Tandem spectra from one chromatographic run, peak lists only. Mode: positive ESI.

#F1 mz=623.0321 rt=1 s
269.9368(50) / 287.9496(62) / 289.9449(89) / 290.9255(47) / 309.9563(47) / 311.9486(46) / 329.9549(49) / 331.9544(134) / 333.9503(50) / 349.9590(41) / 351.9609(97) / 353.9554(64) / 391.9753(42) / 393.9683(300) / 413.9746(151) / 414.9581(45) / 415.9724(190) / 416.9587(43) / 455.9893(243) / 457.9857(94) / 475.9926(242) / 477.9889(419) / 478.9873(64) / 540.0051(1000) / 541.0081(110) / 558.0162(392) / 559.0154(53) / 623.0314(974)

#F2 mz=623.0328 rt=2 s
125.9908(37) / 204.9743(35) / 269.9354(42) / 274.9338(39) / 287.9442(50) / 289.9432(61) / 290.9258(41) / 291.9408(46) / 311.9462(37) / 329.9619(43) / 331.9551(112) / 351.9586(97) / 353.9545(36) / 373.9644(47) / 393.9685(215) / 395.9688(48) / 413.9746(109) / 415.9744(140) / 455.9871(204) / 457.9845(60) / 475.9922(230) / 477.9873(334) / 478.9871(66) / 540.0060(1000) / 541.0106(125) / 558.0165(356) / 559.0125(36) / 623.0355(890)

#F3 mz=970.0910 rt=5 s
348.9783(55) / 349.0587(1000) / 350.0650(205) / 367.0552(85) / 604.8832(65) / 621.9991(96) / 643.9071(120) / 643.9792(173) / 644.0140(217) / 644.9996(74) / 820.9379(84)

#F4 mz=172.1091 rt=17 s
98.0595(60) / 99.0448(155) / 108.0853(49) / 110.0631(42) / 110.0763(61) / 112.0852(119) / 116.0728(62) / 124.0874(53) / 127.0663(38) / 129.0552(74) / 138.0597(68) / 139.0714(41) / 172.1071(1000)

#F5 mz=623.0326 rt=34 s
125.9914(47) / 201.1211(59) / 248.9842(32) / 287.9451(46) / 289.9430(81) / 290.9259(47) / 291.9410(53) / 329.9549(34) / 331.9555(140) / 333.9482(31) / 349.9652(31) / 351.9601(83) / 353.9536(41) / 354.9398(52) / 393.9695(191) / 395.9616(65) / 413.9765(182) / 415.9724(192) / 455.9847(202) / 457.9823(57) / 475.9940(225) / 477.9892(411) / 478.9774(49) / 540.0052(1000) / 541.0098(138) / 558.0165(321) / 559.0233(43) / 623.0336(825)

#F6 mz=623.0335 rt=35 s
125.9941(59) / 201.1254(42) / 247.9318(41) / 269.9377(48) / 287.9512(42) / 289.9400(66) / 291.9347(49) / 329.9580(51) / 331.9536(143) / 351.9567(97) / 353.9549(68) / 354.9371(50) / 391.9733(43) / 393.9705(208) / 395.9677(61) / 413.9764(172) / 415.9709(158) / 455.9867(226) / 457.9797(53) / 475.9924(227) / 477.9196(50) / 477.9902(430) / 478.9904(43) / 540.0030(1000) / 541.0083(101) / 558.0186(326) / 559.0190(57) / 623.0314(840)

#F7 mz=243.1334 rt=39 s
96.0828(177) / 98.0277(75) / 110.0206(82) / 112.0520(149) / 112.0718(170) / 113.0363(144) / 113.1090(267) / 114.0391(79) / 114.1058(73) / 121.0643(76) / 129.1021(83) / 138.0927(75) / 139.0834(72) / 141.1017(597) / 142.1067(68) / 146.0916(87) / 152.1437(344) / 156.0838(90) / 167.0871(86) / 168.0942(68) / 169.0999(113) / 170.1053(96) / 180.1399(210) / 181.0967(416) / 197.1662(574) / 198.1280(77) / 225.1591(1000) / 226.1605(251)

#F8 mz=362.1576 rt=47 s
110.0722(107) / 114.0675(203) / 115.0515(110) / 130.0878(107) / 132.1010(167) / 139.0494(103) / 141.1030(205) / 143.0496(170) / 155.1195(189) / 156.0763(104) / 158.0495(178) / 166.0803(131) / 167.0456(227) / 168.0296(102) / 183.1122(193) / 185.0576(1000) / 185.0869(117) / 188.0478(116) / 197.1277(108) / 201.1198(362) / 203.0678(156) / 203.0987(166) / 212.0959(103) / 229.1082(178) / 229.1577(156) / 231.0620(103) / 247.1131(138) / 247.1314(155)

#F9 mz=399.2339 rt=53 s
110.0693(169) / 112.0917(100) / 114.0680(154) / 116.0683(91) / 127.0878(122) / 129.0666(118) / 141.0672(81) / 141.1020(118) / 146.0609(118) / 156.0727(140) / 157.0989(108) / 158.0906(518) / 166.0715(84) / 169.0582(82) / 169.0957(92) / 175.1163(322) / 183.1143(181) / 185.0936(81) / 187.1111(165) / 188.1143(123) / 197.1275(1000) / 213.0773(96) / 215.1368(264) / 231.0937(92) / 235.1144(123) / 271.1775(146) / 311.2056(88) / 399.2315(763)

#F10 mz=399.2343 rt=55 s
115.0866(99) / 116.0730(206) / 129.0673(111) / 136.0655(85) / 146.0611(105) / 155.0797(80) / 156.0722(152) / 158.0952(405) / 175.1176(348) / 183.1147(216) / 188.0716(142) / 197.1287(741) / 198.1350(165) / 199.0566(85) / 201.1248(90) / 212.0862(121) / 212.1051(96) / 215.1411(136) / 225.1212(108) / 229.1148(146) / 235.1051(111) / 236.0972(76) / 237.1210(90) / 253.1121(80) / 271.1776(82) / 272.1340(79) / 272.1791(85) / 399.2328(1000)

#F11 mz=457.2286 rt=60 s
114.0662(26) / 116.0511(53) / 116.0725(323) / 118.0862(160) / 129.0940(47) / 141.0980(28) / 155.0752(48) / 155.1200(49) / 156.0824(25) / 166.0576(28) / 181.1015(36) / 183.1119(1000) / 184.1190(124) / 187.1091(49) / 188.0718(40) / 201.1117(29) / 209.0872(29) / 211.1060(98) / 215.1339(42) / 229.1163(351) / 229.1548(424) / 230.1259(75) / 230.1559(43) / 231.1668(58) / 244.1237(41) / 246.1128(28) / 270.1133(27) / 287.1656(28)

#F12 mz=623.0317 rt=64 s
125.9918(35) / 269.9409(48) / 287.9479(37) / 289.9420(84) / 290.9278(50) / 291.9395(36) / 292.9232(39) / 329.9575(40) / 331.9547(115) / 333.9545(31) / 351.9591(101) / 373.9630(56) / 391.9756(41) / 393.9728(205) / 413.9771(142) / 415.9714(130) / 455.9880(204) / 457.9827(78) / 475.9947(216) / 476.9917(34) / 477.9883(456) / 478.9877(46) / 540.0069(1000) / 541.0110(121) / 558.0173(344) / 559.0198(39) / 623.0327(886)

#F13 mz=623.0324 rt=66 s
204.9722(40) / 287.9420(45) / 289.9402(54) / 290.9278(59) / 291.9392(40) / 309.9521(37) / 311.9465(44) / 329.9605(47) / 331.9503(113) / 333.9465(41) / 351.9614(100) / 353.9527(48) / 373.9607(59) / 393.9725(214) / 395.9673(50) / 413.9749(156) / 415.9720(155) / 455.9857(199) / 456.9867(40) / 457.9770(66) / 475.9926(249) / 477.9897(391) / 478.9917(62) / 540.0043(1000) / 541.0070(97) / 558.0186(345) / 559.0219(40) / 623.0322(947)

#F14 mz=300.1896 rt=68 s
110.0731(79) / 114.0661(1000) / 120.0834(98) / 129.1022(96) / 134.0296(72) / 141.1059(121) / 142.0737(181) / 142.0867(196) / 144.0803(73) / 152.0450(320) / 156.0715(93) / 164.0985(96) / 166.0424(89) / 166.0648(170) / 178.1183(71) / 181.0763(119) / 183.1534(133) / 184.1539(82) / 187.0824(69) / 222.0796(71) / 224.1060(80) / 229.1567(810) / 230.1479(91) / 235.1200(110) / 241.1640(83) / 255.1434(82) / 259.1263(69) / 298.1917(94)

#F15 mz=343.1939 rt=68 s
110.0738(57) / 114.0680(82) / 131.0698(32) / 136.0774(32) / 143.1192(36) / 152.0569(62) / 153.0700(136) / 169.0564(67) / 170.0623(36) / 171.0614(33) / 173.0885(50) / 187.1042(35) / 196.0635(34) / 199.0724(32) / 212.0859(43) / 212.1071(37) / 215.0225(53) / 224.0929(33) / 228.0979(88) / 229.1102(72) / 229.1567(40) / 233.0348(142) / 235.1060(31) / 251.0491(120) / 326.9922(33) / 327.0777(1000) / 328.0483(36) / 328.0815(197)

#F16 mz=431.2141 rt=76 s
102.0614(62) / 114.0629(59) / 129.1003(71) / 143.1250(79) / 147.1142(117) / 156.0950(63) / 157.0611(66) / 169.1344(143) / 182.0963(72) / 183.1148(156) / 183.1502(67) / 185.0869(85) / 187.1051(154) / 197.1371(62) / 201.0778(67) / 201.1274(339) / 203.1036(1000) / 213.0915(97) / 215.1378(755) / 216.1375(117) / 217.0889(99) / 225.1213(81) / 229.1524(215) / 230.1603(71) / 231.1015(76) / 245.1211(125) / 253.1118(60) / 319.1311(81)

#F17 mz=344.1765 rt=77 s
114.0662(47) / 125.0649(33) / 143.1171(43) / 152.0410(71) / 152.0578(90) / 153.0681(123) / 155.1195(63) / 166.1073(43) / 169.0648(38) / 171.0812(35) / 183.1161(63) / 184.0963(43) / 185.0905(48) / 187.1071(36) / 198.0842(33) / 200.1418(36) / 212.0999(60) / 215.0316(79) / 228.0891(33) / 229.1141(93) / 229.1557(83) / 232.9980(35) / 233.0367(253) / 234.0383(43) / 251.0467(172) / 327.0070(36) / 327.0771(1000) / 328.0767(184)

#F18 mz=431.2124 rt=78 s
102.0557(68) / 114.0667(107) / 129.0974(43) / 141.1055(55) / 152.0770(44) / 155.0841(51) / 156.1045(61) / 157.0686(41) / 168.1121(40) / 169.0990(40) / 169.1310(61) / 183.1096(51) / 185.0952(49) / 187.1063(62) / 189.0903(42) / 197.1186(54) / 201.0307(42) / 201.1201(533) / 203.1031(1000) / 204.1076(115) / 213.0886(39) / 215.1391(388) / 216.1285(70) / 216.1444(95) / 217.0891(96) / 229.1301(54) / 229.1571(92) / 319.1178(92)

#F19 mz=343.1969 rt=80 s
110.0754(54) / 118.0856(34) / 120.0833(46) / 152.0627(135) / 153.0701(144) / 155.0828(75) / 156.0780(39) / 166.0970(49) / 169.0752(37) / 173.0934(47) / 182.0899(46) / 183.1012(31) / 187.1035(33) / 200.1381(43) / 201.1253(40) / 209.0634(32) / 210.0878(35) / 212.0992(45) / 213.0903(31) / 215.0199(61) / 228.0927(43) / 229.1053(121) / 229.1426(53) / 233.0344(190) / 234.0395(31) / 251.0472(127) / 327.0788(1000) / 328.0784(172)

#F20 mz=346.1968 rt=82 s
102.0488(35) / 143.1168(32) / 147.1151(36) / 152.0640(78) / 153.0694(147) / 154.0708(40) / 169.0607(51) / 171.0822(47) / 183.1124(115) / 184.1027(36) / 185.0899(43) / 197.1297(51) / 198.0782(46) / 201.1260(82) / 215.0271(54) / 217.0484(39) / 217.0860(38) / 227.0536(34) / 228.0875(34) / 229.1027(100) / 233.0350(319) / 234.0418(88) / 247.1230(34) / 251.0477(165) / 327.0745(1000) / 328.0822(198) / 329.0717(38) / 335.0874(33)

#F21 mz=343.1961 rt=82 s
114.0585(70) / 152.0582(163) / 153.0727(222) / 154.0536(39) / 154.0808(54) / 166.0937(34) / 167.0909(33) / 173.0989(37) / 182.0985(36) / 183.1111(90) / 184.1083(47) / 185.0928(125) / 201.1177(49) / 212.1020(118) / 213.0907(44) / 215.0289(84) / 228.0960(47) / 229.1035(85) / 229.1301(65) / 229.1545(46) / 233.0393(352) / 234.0413(80) / 251.0450(172) / 267.1343(35) / 268.1387(33) / 327.0757(1000) / 328.0351(39) / 328.0818(186)

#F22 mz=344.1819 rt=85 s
102.0601(37) / 114.0637(35) / 127.0875(58) / 129.1056(45) / 143.1203(56) / 152.0640(56) / 153.0705(99) / 173.0956(34) / 183.1096(75) / 185.0925(34) / 195.0957(48) / 197.1172(33) / 201.1243(116) / 212.1044(47) / 215.0267(93) / 228.0957(82) / 229.0970(84) / 229.1192(113) / 229.1515(92) / 233.0342(272) / 234.0235(40) / 251.0091(35) / 251.0478(158) / 252.0451(45) / 301.1890(34) / 309.1426(33) / 327.0761(1000) / 328.0825(157)

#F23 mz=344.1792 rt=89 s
102.0590(37) / 111.0766(38) / 129.0642(40) / 143.1177(58) / 152.0629(57) / 153.0702(131) / 158.0888(44) / 169.0641(32) / 173.0962(74) / 175.1141(55) / 183.1131(60) / 185.0887(31) / 197.1269(79) / 201.1292(67) / 212.0791(49) / 213.0896(45) / 228.0946(64) / 229.0999(94) / 229.1567(43) / 233.0028(58) / 233.0343(239) / 251.0456(158) / 252.0431(51) / 327.0222(78) / 327.0746(1000) / 328.0568(108) / 328.0808(143) / 329.0829(47)

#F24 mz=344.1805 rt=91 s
110.0480(34) / 152.0653(55) / 153.0700(126) / 154.0786(30) / 171.0807(76) / 175.0115(40) / 175.1195(74) / 183.1021(70) / 185.0900(38) / 197.1357(53) / 200.1393(36) / 201.1258(30) / 212.0931(43) / 213.0860(39) / 216.0170(34) / 221.0497(29) / 227.1277(36) / 228.0947(114) / 229.1027(94) / 229.1544(76) / 232.9977(30) / 233.0323(293) / 234.0309(49) / 251.0097(43) / 251.0490(119) / 327.0768(1000) / 328.0744(119) / 329.0862(62)

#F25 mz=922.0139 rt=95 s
253.1929(26) / 269.1197(24) / 295.1054(26) / 295.1306(30) / 312.1017(25) / 493.1285(38) / 538.2443(31) / 565.9678(35) / 625.1856(25) / 922.0188(1000)

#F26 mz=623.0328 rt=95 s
125.9923(50) / 269.9354(43) / 274.9326(39) / 287.9470(37) / 289.9420(81) / 290.9225(65) / 291.9375(54) / 331.9507(92) / 333.9456(46) / 349.9614(44) / 351.9613(80) / 353.9519(40) / 373.9662(42) / 393.9707(262) / 395.9665(51) / 411.9838(38) / 413.9752(136) / 415.9721(146) / 455.9920(243) / 457.9819(84) / 475.9911(248) / 477.9890(390) / 478.9771(64) / 540.0054(1000) / 541.0118(140) / 558.0137(375) / 559.0180(42) / 623.0316(819)

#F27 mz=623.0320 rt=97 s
125.9916(71) / 245.9404(40) / 269.9364(50) / 287.9482(52) / 289.9427(83) / 290.9275(54) / 291.9390(44) / 329.9593(51) / 331.9541(129) / 333.9482(43) / 351.9591(107) / 352.9464(34) / 353.9536(47) / 373.9667(53) / 391.9766(42) / 393.9703(239) / 411.9807(36) / 413.9750(186) / 415.9736(163) / 455.9851(226) / 457.9808(72) / 475.9942(277) / 477.9902(442) / 478.9855(52) / 540.0060(1000) / 541.0065(130) / 558.0176(351) / 623.0325(904)

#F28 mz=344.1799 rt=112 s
102.0543(34) / 114.0582(33) / 116.0677(61) / 138.0880(40) / 152.0637(121) / 153.0717(200) / 155.1214(68) / 171.0843(48) / 175.1127(38) / 181.0998(39) / 197.1285(119) / 200.1423(64) / 201.0819(41) / 201.1235(118) / 215.0255(85) / 227.0954(36) / 228.0905(72) / 229.1043(79) / 233.0378(301) / 234.0399(33) / 250.9616(37) / 251.0381(141) / 252.0559(35) / 309.0689(32) / 312.1436(59) / 326.9816(46) / 327.0743(1000) / 328.0828(117)

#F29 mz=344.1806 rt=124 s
116.0745(77) / 120.0677(24) / 132.1031(22) / 153.0415(26) / 153.0726(53) / 156.0880(30) / 183.1176(72) / 184.0963(24) / 185.0912(22) / 187.1059(53) / 197.1301(50) / 200.1356(49) / 201.0771(51) / 201.1240(340) / 202.1198(38) / 212.0899(22) / 215.1402(37) / 228.1018(24) / 229.0964(23) / 229.1226(24) / 233.0339(77) / 243.1357(25) / 251.0472(65) / 271.1356(28) / 312.1538(26) / 327.0764(1000) / 328.0805(120) / 329.0732(35)

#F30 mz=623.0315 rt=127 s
125.9916(33) / 269.9378(38) / 289.9431(66) / 290.9297(36) / 291.9396(39) / 331.9530(108) / 333.9459(60) / 351.9626(92) / 352.9495(35) / 353.9565(66) / 371.9682(35) / 373.9659(50) / 391.9749(46) / 393.9706(209) / 395.9651(43) / 413.9764(136) / 415.9688(121) / 455.9853(156) / 457.9783(48) / 475.9905(209) / 476.9904(36) / 477.9880(399) / 478.9790(51) / 540.0061(1000) / 541.0049(128) / 558.0183(336) / 559.0228(43) / 623.0308(952)

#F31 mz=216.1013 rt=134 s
119.0581(41) / 128.0625(67) / 141.0646(50) / 169.0358(41) / 169.0896(1000) / 170.0991(354) / 171.0884(116) / 182.0327(60) / 192.1150(42) / 198.0887(573) / 199.0894(148) / 200.0734(48) / 205.0300(50)

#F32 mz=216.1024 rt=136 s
107.9787(26) / 141.0677(45) / 142.0757(54) / 145.0795(26) / 155.0615(28) / 165.0309(27) / 168.0847(25) / 169.0536(38) / 169.0899(1000) / 170.0930(253) / 171.0646(42) / 171.1042(45) / 172.0823(39) / 175.1195(31) / 180.0723(23) / 181.0845(28) / 185.1111(33) / 198.0884(396) / 199.0574(25) / 199.0950(53) / 200.0945(41)

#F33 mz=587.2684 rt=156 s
114.0656(159) / 120.0795(158) / 136.0725(159) / 141.0643(129) / 141.0999(113) / 155.0860(145) / 183.1486(183) / 187.1098(330) / 197.1316(127) / 198.1317(124) / 201.1279(270) / 203.0665(129) / 203.1045(129) / 213.0947(174) / 215.1439(156) / 217.1221(104) / 229.1550(224) / 230.0847(110) / 230.1147(117) / 230.1550(190) / 231.0636(317) / 243.1330(136) / 244.1268(1000) / 245.0946(177) / 245.1203(180) / 256.1529(121) / 314.1782(106) / 373.1653(115)

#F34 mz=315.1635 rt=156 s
103.0544(37) / 110.0742(100) / 114.0675(1000) / 115.0689(88) / 116.0666(46) / 120.0827(47) / 129.1023(34) / 137.0468(54) / 138.0666(51) / 145.0740(39) / 155.0818(44) / 156.0794(82) / 166.0606(182) / 169.0955(39) / 169.1349(35) / 170.0766(39) / 184.0401(39) / 184.0742(38) / 187.1082(36) / 195.0918(37) / 201.1273(48) / 227.1011(35) / 228.1396(36) / 236.1111(41) / 248.0830(77) / 255.1056(35) / 284.1424(37) / 297.1501(85)

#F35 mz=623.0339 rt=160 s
125.9906(50) / 204.9749(49) / 245.9335(36) / 269.9302(46) / 289.9394(77) / 291.9363(48) / 311.9472(40) / 329.9562(51) / 331.9518(130) / 333.9460(44) / 351.9575(68) / 353.9530(63) / 393.9688(262) / 395.9685(51) / 413.9766(157) / 414.9661(35) / 415.9735(144) / 416.9633(36) / 455.9865(184) / 457.9725(71) / 475.9898(223) / 477.9895(407) / 478.9858(42) / 540.0082(1000) / 541.0087(132) / 558.0173(373) / 559.0156(54) / 623.0319(929)

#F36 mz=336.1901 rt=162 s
110.0713(122) / 114.0676(114) / 120.0802(1000) / 121.0636(188) / 121.0851(262) / 129.1066(89) / 136.0796(160) / 143.1180(493) / 144.0914(113) / 151.1196(123) / 156.0718(129) / 161.1088(130) / 163.1222(166) / 171.1149(144) / 173.1346(91) / 175.0883(108) / 178.0667(112) / 178.1324(97) / 179.0795(163) / 189.1040(89) / 191.0810(93) / 191.1219(278) / 201.1096(104) / 231.1074(274) / 237.1131(110) / 265.1602(122) / 279.1361(91) / 336.1923(140)

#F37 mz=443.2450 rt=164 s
110.0728(172) / 127.0862(229) / 129.1010(133) / 141.1010(91) / 155.0806(154) / 156.0775(103) / 157.0815(89) / 169.1324(90) / 173.0946(117) / 181.0971(90) / 183.1499(354) / 184.1534(109) / 185.0898(304) / 185.1657(133) / 186.0913(93) / 186.1241(395) / 187.0983(193) / 197.1314(142) / 201.1217(156) / 211.1375(180) / 212.1075(105) / 213.0863(394) / 214.0884(90) / 215.1020(121) / 229.1038(184) / 229.1526(1000) / 230.1623(114) / 237.1168(89)

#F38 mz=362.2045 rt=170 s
120.0836(332) / 121.0820(69) / 136.0452(64) / 141.1050(91) / 156.0762(100) / 156.1028(366) / 161.0728(108) / 162.0833(76) / 166.0839(128) / 169.1348(252) / 183.1071(70) / 188.0688(66) / 201.1222(678) / 202.1270(75) / 203.1088(65) / 213.0912(63) / 217.1345(117) / 224.1196(94) / 241.1158(70) / 242.1294(1000) / 243.1311(256) / 249.0806(84) / 263.1428(81) / 265.1542(140) / 269.1451(69) / 288.1321(162) / 299.1159(102) / 315.1426(77)

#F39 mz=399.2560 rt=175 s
110.0610(65) / 115.0910(59) / 129.0901(57) / 129.1049(164) / 136.0780(140) / 141.1024(53) / 143.1124(53) / 151.1149(54) / 156.0796(76) / 157.1116(56) / 157.1355(256) / 159.0932(56) / 166.0915(69) / 169.0964(97) / 169.1353(104) / 183.0715(55) / 185.0501(57) / 185.1670(79) / 189.1201(54) / 197.0704(53) / 199.1743(57) / 214.0930(53) / 215.1392(1000) / 216.1416(155) / 229.1534(188) / 238.1155(85) / 249.0783(54) / 256.1216(57)

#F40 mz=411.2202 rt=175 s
114.0659(86) / 120.0643(62) / 120.0816(250) / 121.0664(60) / 129.1026(57) / 136.0740(79) / 155.0822(93) / 156.0779(96) / 167.0824(69) / 169.0962(65) / 170.1194(54) / 175.1229(62) / 181.0971(135) / 183.1083(118) / 183.1518(142) / 187.1052(265) / 197.0979(81) / 197.1249(64) / 201.1113(59) / 211.1394(123) / 218.0966(58) / 229.1537(1000) / 230.1575(151) / 235.1191(62) / 237.1365(59) / 251.0868(57) / 280.1295(111) / 281.1251(72)

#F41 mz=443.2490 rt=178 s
110.0721(63) / 116.0688(78) / 120.0822(55) / 129.0983(57) / 137.0490(48) / 138.0946(45) / 142.0881(44) / 143.1196(76) / 152.0735(45) / 156.0788(71) / 156.1002(56) / 169.1328(69) / 173.0962(49) / 183.1131(110) / 183.1483(45) / 186.1273(53) / 187.1091(137) / 197.1326(57) / 199.1054(55) / 201.0749(48) / 201.1237(513) / 202.1255(69) / 213.0843(47) / 215.1397(1000) / 216.1449(132) / 217.1176(101) / 229.1546(117) / 272.1629(46)

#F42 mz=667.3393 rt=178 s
97.0649(36) / 129.1063(70) / 133.0634(50) / 136.0777(40) / 155.0770(38) / 183.1504(74) / 185.1666(41) / 187.1086(43) / 201.1217(58) / 203.1034(39) / 211.1449(48) / 213.0862(107) / 215.1402(72) / 217.1229(41) / 229.1551(76) / 230.1127(1000) / 231.1157(158) / 263.1214(36) / 268.1670(39) / 297.0905(38) / 297.1504(333) / 298.1497(89) / 323.1463(43) / 325.1521(308) / 326.1505(94) / 327.0715(51) / 344.1966(49) / 667.3321(50)

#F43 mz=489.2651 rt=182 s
116.0710(83) / 120.0820(86) / 129.1002(101) / 136.0733(172) / 155.0841(74) / 156.0824(71) / 170.0624(104) / 171.1176(135) / 173.1306(92) / 175.0911(71) / 181.0680(118) / 187.1042(104) / 197.1292(118) / 199.1164(95) / 200.1406(92) / 201.1290(173) / 211.1444(106) / 213.0691(69) / 215.1387(224) / 217.0827(108) / 229.1541(1000) / 230.1073(70) / 230.1526(175) / 231.1014(118) / 233.1281(417) / 234.1340(110) / 245.1382(71) / 261.1294(93)

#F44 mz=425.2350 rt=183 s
114.0685(36) / 121.0393(27) / 169.1353(106) / 170.1350(20) / 180.1023(37) / 181.0715(19) / 183.1127(140) / 183.1466(33) / 197.1306(86) / 211.1184(25) / 211.1412(29) / 213.1589(27) / 215.1384(1000) / 216.1431(124) / 219.1056(24) / 225.1073(22) / 229.1246(20) / 229.1561(37) / 233.0888(20) / 237.1246(19) / 263.1424(24) / 265.1289(23) / 276.0963(19) / 279.1457(35) / 315.0973(20) / 328.2281(23) / 407.2043(19) / 423.2332(25)

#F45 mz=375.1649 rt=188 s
110.0740(43) / 120.0796(74) / 145.0865(35) / 161.0724(156) / 164.0698(96) / 178.1289(62) / 181.1000(50) / 183.1520(194) / 185.0918(37) / 188.0772(159) / 189.0686(64) / 197.1151(41) / 197.1339(45) / 200.0872(96) / 201.1178(36) / 211.1473(56) / 215.0829(35) / 216.0768(39) / 229.1343(37) / 245.1161(49) / 256.1443(1000) / 257.1510(174) / 263.1353(59) / 283.1520(125) / 302.1479(202) / 303.1454(48) / 329.1534(54) / 330.1564(39)

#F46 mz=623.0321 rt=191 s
125.9922(36) / 269.9376(47) / 289.9418(90) / 290.9260(45) / 291.9386(47) / 311.9449(45) / 329.9572(42) / 331.9573(96) / 333.9476(48) / 351.9599(100) / 353.9580(52) / 373.9632(49) / 393.9703(235) / 395.9612(39) / 413.9746(169) / 415.9689(114) / 455.9846(190) / 457.9824(64) / 475.9963(226) / 476.9903(36) / 477.9896(385) / 478.9823(59) / 495.9980(34) / 540.0060(1000) / 541.0115(105) / 558.0203(301) / 559.0138(41) / 623.0325(867)

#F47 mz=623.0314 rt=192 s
245.1140(50) / 269.9336(44) / 287.9460(55) / 289.9430(83) / 290.9239(53) / 291.9328(43) / 331.9540(146) / 333.9505(45) / 349.9661(42) / 351.9565(105) / 352.9442(44) / 353.9554(49) / 373.9660(49) / 393.9715(250) / 395.9679(47) / 413.9735(138) / 415.9713(182) / 416.9523(45) / 455.9854(190) / 457.9773(57) / 475.9924(235) / 477.9879(422) / 478.9857(47) / 540.0051(1000) / 541.0091(120) / 558.0182(327) / 559.0179(52) / 623.0298(891)

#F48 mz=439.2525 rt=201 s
110.0713(79) / 116.0708(44) / 120.0528(51) / 120.0824(113) / 121.0421(51) / 132.1080(36) / 148.0566(30) / 159.0882(32) / 166.0853(33) / 169.1358(105) / 173.0708(37) / 183.1123(231) / 183.1499(282) / 184.1144(36) / 197.1303(77) / 199.1826(31) / 203.0797(31) / 211.1432(117) / 212.1016(51) / 213.1671(34) / 228.1399(35) / 229.1555(1000) / 230.1573(115) / 233.1343(54) / 279.1015(35) / 279.1441(112) / 280.1483(50) / 290.1132(36)

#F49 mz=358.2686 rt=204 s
110.0678(167) / 114.0670(102) / 120.0817(243) / 129.0647(164) / 129.1061(119) / 130.0546(116) / 132.1022(139) / 147.1138(94) / 156.0792(86) / 162.0333(100) / 173.0259(158) / 175.1198(96) / 182.1029(140) / 197.1283(373) / 199.1474(142) / 199.1808(1000) / 200.1875(121) / 201.1190(88) / 227.1753(132) / 245.1829(211) / 268.0491(103) / 270.0782(86) / 280.1548(161) / 296.0816(277) / 314.0162(113) / 314.0681(122) / 314.1034(125) / 356.1977(84)

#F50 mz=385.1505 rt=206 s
110.0705(213) / 120.0834(254) / 129.1020(86) / 130.0683(90) / 183.0908(120) / 185.0726(130) / 213.0625(164) / 217.0983(91) / 224.1384(221) / 228.0793(333) / 229.0620(751) / 230.0616(89) / 238.1201(80) / 251.0524(96) / 256.0681(508) / 257.0570(1000) / 257.1267(100) / 258.0609(82) / 304.1062(128) / 305.1328(161) / 321.1393(344) / 322.1183(520) / 323.1243(167) / 327.0746(186) / 349.1306(338) / 350.1327(90) / 367.1120(80) / 383.1867(80)

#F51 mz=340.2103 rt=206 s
103.0569(87) / 107.0482(106) / 120.0829(121) / 121.0658(289) / 122.0698(76) / 156.0762(161) / 166.0593(67) / 172.0971(66) / 173.1140(89) / 180.1396(94) / 183.1571(75) / 192.1717(69) / 206.1537(111) / 219.1125(179) / 220.1283(65) / 224.1597(112) / 228.0972(66) / 256.1941(114) / 260.1730(71) / 270.1677(94) / 278.1345(74) / 278.1844(112) / 293.1476(81) / 296.2142(73) / 308.1921(78) / 327.0811(88) / 338.1877(70) / 340.2108(1000)

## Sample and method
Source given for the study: animalia
Acquired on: maXis
Preparation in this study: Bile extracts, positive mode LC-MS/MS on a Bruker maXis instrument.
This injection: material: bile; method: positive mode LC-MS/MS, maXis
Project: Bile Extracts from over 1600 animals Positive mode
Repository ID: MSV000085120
